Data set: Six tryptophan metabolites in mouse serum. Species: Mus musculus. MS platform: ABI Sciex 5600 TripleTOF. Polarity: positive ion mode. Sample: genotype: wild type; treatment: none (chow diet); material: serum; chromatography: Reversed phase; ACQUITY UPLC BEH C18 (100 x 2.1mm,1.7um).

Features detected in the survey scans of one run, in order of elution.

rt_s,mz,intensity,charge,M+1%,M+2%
497,967.589,2.4e2,-,-,-
497,954.581,2.3e2,-,-,-
497,949.170,2.3e2,-,-,-
497,979.386,2.2e2,-,-,-
497,124.964,2.0e2,-,-,-
497,55.008,1.7e2,-,-,-
500,311.146,1.4e3,-,-,-
500,480.276,6.9e2,-,-,-
500,988.212,3.9e2,-,-,-
500,992.410,3.4e2,-,-,-
500,992.780,3.3e2,-,-,-
500,239.121,3.1e2,-,-,-
500,957.087,2.5e2,2,147,-
500,972.780,2.4e2,-,-,-
500,899.550,2.4e2,-,-,-
500,997.102,2.3e2,-,-,-
500,906.548,1.9e2,-,-,-
500,966.191,1.8e2,-,-,-
500,934.161,1.8e2,-,-,-
500,208.942,1.7e2,-,-,-
503,327.176,1.0e3,-,-,-
503,943.576,2.5e2,-,-,-
503,966.592,2.4e2,-,-,-
503,913.561,1.9e2,-,-,-
505,281.134,9.2e2,-,-,-
505,969.597,3.8e2,-,-,-
505,932.075,2.7e2,-,-,-
505,955.587,1.8e2,-,-,-
505,325.163,1.7e2,-,-,-
505,122.963,1.2e2,-,-,-
508,567.332,4.7e2,-,-,-
508,982.197,1.2e2,-,-,-
508,128.950,1.0e2,-,-,-
510,56.011,1.1e2,-,-,-
513,157.122,9.3e2,-,-,-
513,449.270,5.0e2,-,-,-
516,554.270,5.9e2,-,-,-
521,327.177,1.3e3,-,-,-
521,514.285,5.4e2,-,-,-
523,228.423,1.9e3,-,-,-
523,143.106,1.3e3,-,-,-
523,153.089,1.3e3,-,-,-
523,273.900,1.3e3,-,-,-
523,287.183,1.3e3,-,-,-
523,274.992,1.1e3,-,-,-
523,318.652,1.1e3,-,-,-
523,611.359,1.1e3,-,-,-
523,266.127,1.0e3,2,33,-
523,193.122,8.1e2,-,-,-
523,233.541,7.7e2,-,-,-
523,121.100,5.3e2,-,-,-
523,302.072,4.0e2,-,-,-
523,143.054,2.6e2,-,-,-
523,60.044,1.2e2,-,-,-
526,478.258,1.9e3,-,-,-
526,303.073,1.7e3,-,-,-
526,493.298,1.5e3,1,29,-
526,273.169,1.4e3,-,-,-
526,496.271,1.3e3,-,-,-
526,249.110,9.6e2,-,-,-
526,331.208,6.7e2,-,-,-
526,590.174,5.5e2,-,-,-
526,805.400,5.5e2,-,-,-
526,371.098,4.1e2,-,-,-
526,311.145,3.7e2,-,-,-
526,83.996,3.6e2,-,-,-
526,255.159,3.4e2,-,-,-
526,53.013,2.1e2,-,-,-
528,162.076,4.7e2,-,-,-
528,512.259,2.2e2,-,-,-
531,568.192,1.9e3,1,41,-
531,528.201,1.6e3,-,-,-
534,285.105,1.7e3,-,-,-
534,655.386,6.7e2,-,-,-
534,389.086,3.8e2,-,-,-
534,217.102,1.2e2,-,-,-
536,295.150,1.8e3,1,24,-
536,274.174,2.7e2,-,-,-
536,128.951,2.4e2,-,-,-
536,339.187,1.9e2,-,-,-
539,209.114,1.2e3,-,-,-
539,253.141,1.1e3,-,-,-
539,537.320,9.2e2,-,-,-
539,515.341,2.5e2,-,-,-
539,96.960,2.4e2,-,-,-
539,299.142,1.2e2,-,-,-
541,255.155,6.9e2,-,-,-
541,510.286,6.0e2,-,-,-
541,355.170,5.2e2,-,-,-
541,530.280,2.9e2,-,-,-
541,89.939,1.6e2,-,-,-
544,355.135,1.9e3,-,-,-
544,130.965,4.9e2,-,-,-
544,547.308,3.8e2,-,-,-
544,122.095,2.0e2,-,-,-
544,443.187,1.4e2,-,-,-
547,293.135,6.8e2,-,-,-
547,546.308,6.0e2,-,-,-
549,249.109,7.6e2,-,-,-
549,581.346,7.3e2,1,48,-
549,699.408,3.3e2,-,-,-
554,544.255,1.6e3,-,-,-
554,267.097,1.3e3,-,-,-
554,535.768,7.3e2,-,-,-
554,546.259,6.6e2,-,-,-
554,817.904,5.9e2,-,-,-
554,549.268,5.4e2,-,-,-
554,557.248,3.7e2,-,-,-
554,559.365,2.3e2,-,-,-
557,822.876,8.9e2,-,-,-
557,613.241,5.6e2,-,-,-
557,327.139,5.3e2,-,-,-
557,241.142,5.0e2,-,-,-
557,808.414,4.3e2,-,-,-
557,568.217,4.3e2,-,-,-
557,290.150,3.0e2,-,-,-
560,276.104,1.8e3,2,52,-
560,287.609,1.5e3,2,42,-
560,286.612,1.4e3,2,35,-
560,285.109,8.1e2,-,-,-
560,285.611,6.7e2,-,-,-
562,545.720,2.2e3,-,-,-
562,337.251,1.2e3,-,-,-
562,551.195,1.1e3,-,-,-
562,507.228,1.1e3,-,-,-
562,506.732,9.6e2,-,-,-
562,526.512,8.2e2,-,-,-
562,561.728,8.1e2,-,-,-
562,557.255,3.6e2,-,-,-
565,544.755,2.1e3,2,86,-
565,827.360,2.1e3,2,70,-
565,355.262,1.9e3,-,-,-
565,559.334,1.7e3,-,-,-
565,813.387,1.7e3,2,115,-
565,487.645,1.5e3,-,-,-
565,285.169,1.5e3,-,-,-
565,526.747,1.3e3,-,-,-
565,527.286,1.3e3,-,-,-
565,820.870,1.3e3,-,-,-
565,268.619,1.1e3,-,-,-
565,319.238,9.1e2,-,-,-
565,209.114,8.4e2,-,-,-
565,267.599,8.4e2,-,-,-
565,523.898,6.7e2,-,-,-
567,576.325,2.1e3,-,-,-
567,479.264,2.0e3,-,-,-
567,534.752,1.8e3,-,-,-
567,607.436,1.7e3,-,-,-
567,541.756,1.6e3,-,-,-
567,826.843,1.0e3,-,-,-
567,526.262,6.5e2,-,-,-
567,819.365,6.3e2,2,129,-
570,553.746,2.0e3,1,38,50
570,298.137,2.0e3,2,20,-
570,545.012,1.6e3,-,-,-
570,806.912,1.5e3,2,104,-
570,823.873,1.4e3,-,-,-
570,508.253,1.4e3,-,-,-
570,297.118,1.3e3,-,-,-
570,828.855,1.2e3,2,74,-
570,804.905,9.2e2,-,-,-
570,505.774,7.8e2,-,-,-
572,387.199,1.7e3,-,-,-
572,584.069,1.6e3,-,-,-
572,564.909,1.5e3,-,-,-
572,522.889,1.3e3,-,-,-
572,308.124,1.3e3,2,42,-
572,391.281,1.1e3,-,-,-
572,118.085,5.9e2,-,-,-
572,325.163,5.6e2,-,-,-
572,269.637,5.1e2,-,-,-
575,783.916,1.8e3,-,-,-
575,799.388,1.8e3,2,84,-
575,296.615,1.5e3,-,-,-
575,306.124,1.0e3,-,-,-
575,628.241,9.5e2,-,-,-
575,525.248,8.3e2,-,-,-
575,794.913,8.1e2,2,133,-
575,810.891,5.5e2,-,-,-
578,461.254,1.1e3,-,-,-
578,574.212,9.7e2,-,-,-
578,821.377,9.6e2,-,-,-
578,556.247,8.1e2,-,-,-
578,281.135,7.6e2,-,-,-
578,791.904,7.6e2,-,-,-
578,610.226,7.0e2,-,-,-
578,772.933,5.6e2,-,-,-
580,827.352,1.6e3,-,-,-
580,815.404,5.4e2,-,-,-
580,275.098,4.0e2,-,-,-
580,632.348,3.5e2,-,-,-
583,565.294,1.2e3,-,-,-
583,333.886,1.0e3,-,-,-
583,598.204,6.9e2,-,-,-
583,713.423,6.7e2,-,-,-
583,317.089,6.3e2,-,-,-
583,826.346,4.5e2,-,-,-
583,817.370,3.3e2,-,-,-
585,263.124,1.6e3,-,-,-
585,413.177,1.5e3,1,37,-
